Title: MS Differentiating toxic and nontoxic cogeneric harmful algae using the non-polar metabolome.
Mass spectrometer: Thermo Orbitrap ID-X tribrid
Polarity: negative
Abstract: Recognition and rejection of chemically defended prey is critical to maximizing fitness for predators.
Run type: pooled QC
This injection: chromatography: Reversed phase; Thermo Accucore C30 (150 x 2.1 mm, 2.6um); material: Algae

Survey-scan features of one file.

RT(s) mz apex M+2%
257 593.551 1.0e6 7
257 158.975 9.9e5 -
257 630.477 8.5e5 -
257 563.540 7.9e5 -
257 552.465 1.1e6 -
257 589.450 1.1e6 -
258 646.505 3.0e6 10
258 854.564 2.8e6 14
258 997.647 1.6e6 21
258 688.492 1.3e6 6
259 670.508 3.9e7 9
259 649.552 7.9e5 14
261 738.496 9.1e5 -
262 1085.257 1.9e6 76
262 801.512 8.2e6 14
262 871.483 1.2e6 19
262 971.554 7.9e5 -
263 757.505 1.9e7 15
263 1470.013 2.4e6 62
263 800.516 2.1e6 -
263 747.476 1.0e6 -
264 696.524 4.9e6 10
264 589.502 2.2e6 4
264 553.494 9.9e5 -
265 702.492 5.9e6 11
265 634.505 9.3e7 9
265 588.499 9.2e6 7
265 651.464 3.1e6 8
266 1224.013 1.2e6 38
267 847.558 4.5e6 17
268 748.482 6.0e6 10
268 985.519 1.2e6 23
268 798.537 8.0e5 17
269 1363.042 2.8e6 39
269 873.459 1.2e6 16
269 624.476 3.4e7 33
269 773.534 2.7e7 12
269 747.518 5.9e6 9
269 651.495 4.7e6 8
270 873.574 1.3e6 18
272 657.473 2.2e6 11
272 223.028 7.9e5 -
273 872.626 1.0e7 18
273 566.478 3.5e6 7
273 700.484 1.1e6 -
273 1099.272 3.8e7 92
273 772.594 8.0e6 10
273 239.060 3.2e6 10
273 747.527 2.0e6 10
273 165.041 1.5e6 9
273 313.079 1.2e6 14
275 701.480 4.5e6 -
275 841.530 1.5e6 -
275 693.506 8.9e5 11
276 773.542 2.1e7 12
277 622.505 1.9e6 7
278 1110.644 3.2e6 29
279 824.553 8.6e5 17
279 833.579 1.2e6 14
280 666.531 1.2e6 10
282 1052.639 3.9e6 26
283 648.521 7.1e7 9
283 638.492 7.5e6 32
283 762.498 7.4e6 10
283 602.515 6.8e6 6
283 716.508 6.0e6 10
283 1252.044 1.8e6 36
283 665.511 1.6e6 11
283 601.449 2.9e6 9
285 761.534 2.5e6 11
285 611.446 1.0e6 7
286 497.470 3.0e7 5
286 949.940 5.5e6 21
286 799.558 2.3e6 11
286 487.441 9.0e5 30
287 1007.612 1.1e6 27
288 787.549 5.6e6 11
288 1010.694 9.9e5 26
289 677.480 2.7e6 11
289 753.512 1.3e6 14
289 636.521 8.2e5 10
290 523.485 5.5e6 6
290 703.496 1.5e6 11
290 821.546 9.6e5 14
290 621.582 7.8e5 12
291 591.572 1.0e6 11
293 835.594 2.6e6 15
294 1159.276 1.3e6 89
296 158.975 1.6e6 -
296 776.545 9.9e5 10
298 653.480 1.5e6 7
298 761.534 9.7e5 10
298 813.574 8.6e5 11
299 802.560 4.2e6 12
300 787.550 5.0e6 13
300 523.486 1.2e6 6
304 617.482 8.2e5 7
304 591.572 7.9e5 10
304 703.496 2.9e6 10
307 1173.291 2.6e7 107
307 239.060 2.4e6 10
307 313.079 1.3e6 15
307 649.454 8.5e5 11
308 1241.279 1.2e6 86
308 223.029 9.7e5 10
311 1012.710 1.9e6 21
311 691.563 8.2e5 11
314 717.579 1.0e7 10
315 581.526 8.6e6 7
315 678.500 1.7e6 -
315 635.489 8.3e5 12
315 950.673 1.1e7 22
315 679.496 6.4e6 9
315 775.550 1.4e6 11
315 1035.643 1.0e6 25
316 668.547 6.0e6 9
316 826.569 8.3e5 24
317 953.528 1.1e8 26
317 956.530 7.1e6 11
317 790.561 1.8e6 13
317 1544.022 1.3e6 71
319 1862.061 8.2e6 -
319 1021.517 2.8e6 25
319 1067.507 1.2e6 40
321 816.576 7.3e6 12
322 1594.036 1.9e6 76
323 608.526 4.8e6 8
323 717.579 1.0e6 10
323 570.510 2.3e6 6
324 728.515 2.0e6 -
324 729.512 7.8e6 10
324 685.505 4.3e6 12
324 626.536 8.5e5 9
324 797.499 8.3e5 -
324 1326.013 8.2e5 50
325 1610.031 2.3e6 83
325 969.523 7.9e7 30
325 1895.054 8.0e5 58
326 158.975 1.7e6 3
326 801.573 7.6e6 14
326 1291.884 4.3e6 47
326 1636.047 1.2e6 81
327 967.545 1.1e7 18
327 711.521 2.8e6 10
327 983.539 2.0e6 28
328 1289.905 8.2e5 42
328 701.492 8.2e5 24
330 951.513 2.4e6 14
330 1233.295 1.7e6 97
330 754.531 1.2e6 -
330 755.528 4.4e6 11
330 837.568 2.1e6 16
332 790.560 9.5e5 12
334 816.576 7.2e6 13
335 731.594 1.8e6 13
335 801.565 8.9e5 -
336 967.544 5.1e6 20
336 629.480 4.2e6 7
336 628.484 1.0e6 -
336 953.529 9.1e5 21
339 1020.676 1.2e6 28
339 952.688 2.4e7 22
339 682.563 2.4e6 11
340 525.501 1.2e7 6
340 655.496 4.2e6 8
340 654.500 1.0e6 -
341 551.517 1.1e6 8
342 1247.310 3.2e7 -
342 313.079 1.9e6 12
342 239.060 1.6e6 9
342 1315.298 9.4e5 108
342 223.029 9.2e5 -
342 165.041 8.7e5 -
343 893.508 2.1e6 19
343 1464.042 9.0e5 57
346 983.539 6.5e7 28
346 1922.081 6.3e6 -
346 1051.527 5.3e6 22
346 986.540 5.0e6 11
347 1097.518 2.9e6 32
349 724.519 8.9e5 8
350 610.541 3.0e6 9
350 731.594 1.2e6 10
352 681.512 2.6e6 10
352 749.499 9.4e5 8
354 1018.530 2.4e6 18
354 158.975 1.7e6 -
358 909.503 1.6e6 21
362 995.576 2.5e6 19
363 1307.314 1.4e6 107
368 612.557 2.5e7 8
368 680.544 4.5e6 9
368 602.528 1.3e6 31
369 726.535 3.5e6 11
369 1579.131 1.2e6 63
370 830.592 1.5e6 15
372 1011.570 8.2e7 30
372 609.557 5.5e6 -
372 1079.559 5.2e6 24
372 1978.143 4.8e6 -
372 1125.549 2.4e6 37
373 158.975 8.4e5 -
374 1435.307 1.0e6 -
375 1321.329 1.5e7 -
375 1389.317 8.2e5 -
376 1047.682 1.0e6 21
377 928.689 3.1e6 18
378 991.492 1.0e6 13
379 987.490 1.9e7 37
379 1003.485 2.3e6 33
379 1055.478 1.8e6 31
380 757.543 8.9e5 18
382 745.610 9.4e5 13
384 1079.559 1.6e6 32
385 1978.144 1.2e6 -
386 1073.698 2.2e6 18
387 1011.570 5.3e7 31
387 725.499 8.1e5 10
388 657.512 4.3e6 8
388 1381.333 2.6e6 -
388 1075.713 1.7e6 25
388 656.515 1.0e6 -
388 158.975 9.2e5 -
388 1047.715 7.9e5 20
390 682.531 1.8e6 -
390 639.520 1.1e6 8
390 1001.506 8.8e5 36
390 553.531 1.3e7 6
390 683.527 7.6e6 9
390 775.646 1.2e6 10
390 875.677 8.1e5 19
391 579.547 2.4e6 6
391 1016.741 5.1e6 22
391 917.631 2.1e6 22
393 1395.348 3.5e7 -
393 239.060 1.9e6 11
393 223.029 1.6e6 11
393 313.079 1.3e6 18
393 165.041 1.3e6 -
393 1281.832 9.5e5 29
393 1336.766 1.4e6 32
395 1097.731 2.8e6 26
395 1017.501 9.5e5 35
395 954.704 5.5e6 20
398 1175.745 2.3e6 26
399 1350.782 2.7e6 31
399 1455.352 2.0e6 -
400 1075.713 4.0e7 23
400 1143.701 8.6e5 26
401 1101.729 1.3e6 28
402 1470.367 3.6e7 86
402 1469.367 2.4e7 -
402 239.060 1.7e6 11
402 223.029 1.4e6 -
402 975.682 8.0e5 25
404 956.720 4.4e7 21
404 1024.708 1.1e6 22
404 1270.825 9.2e5 30
404 1868.444 8.6e5 91
404 637.589 5.4e6 7
405 1099.747 1.0e6 -
406 1529.372 1.6e6 -
406 901.549 9.4e5 21
406 1075.747 2.3e6 31
407 1543.386 2.4e7 -
407 313.079 1.2e6 -
407 223.029 1.1e6 -
409 1125.762 1.7e7 30
409 1151.778 1.6e6 39
410 1025.731 3.4e6 21
410 1603.390 1.7e6 -
410 803.677 9.1e5 16
411 685.543 1.9e6 -
411 581.562 1.4e6 8
411 1051.747 1.5e6 22
412 1618.405 3.2e7 103
412 1617.405 2.0e7 -
412 1103.745 1.1e7 22
413 1129.761 8.5e5 29
414 1003.713 2.7e6 20
414 1678.410 1.7e6 106
414 1677.410 1.0e6 -
416 1692.425 1.8e7 -
417 1691.425 1.0e7 -
417 1236.873 9.1e5 37
418 884.720 1.1e6 21
421 1765.443 7.2e6 -
421 1066.807 1.3e6 21
422 1053.762 5.6e6 24
423 1826.448 9.8e5 -
423 1079.778 4.9e6 27
424 1205.825 2.2e6 37
424 1839.463 5.0e6 -
425 1054.807 8.2e5 30
426 1080.822 1.8e6 26
426 1031.745 1.3e6 19
426 831.636 8.8e5 20
429 1913.481 4.4e6 -
429 1094.838 1.3e6 27
433 1987.499 2.5e6 -
438 1094.838 8.6e5 25
440 1383.928 8.9e5 45
447 1547.998 2.3e6 55
449 1385.943 6.5e6 42
462 1413.975 1.8e6 53
532 299.099 8.2e5 -
536 248.961 8.7e5 -
704 452.923 1.7e6 -
704 792.860 1.2e6 5
704 860.848 1.0e6 -
705 588.897 1.7e6 -
705 520.911 1.6e6 -
705 656.885 1.4e6 -
705 384.935 1.0e6 -
705 316.948 9.3e5 -
705 248.961 9.3e5 -
706 724.872 1.3e6 -
712 158.975 8.2e5 4
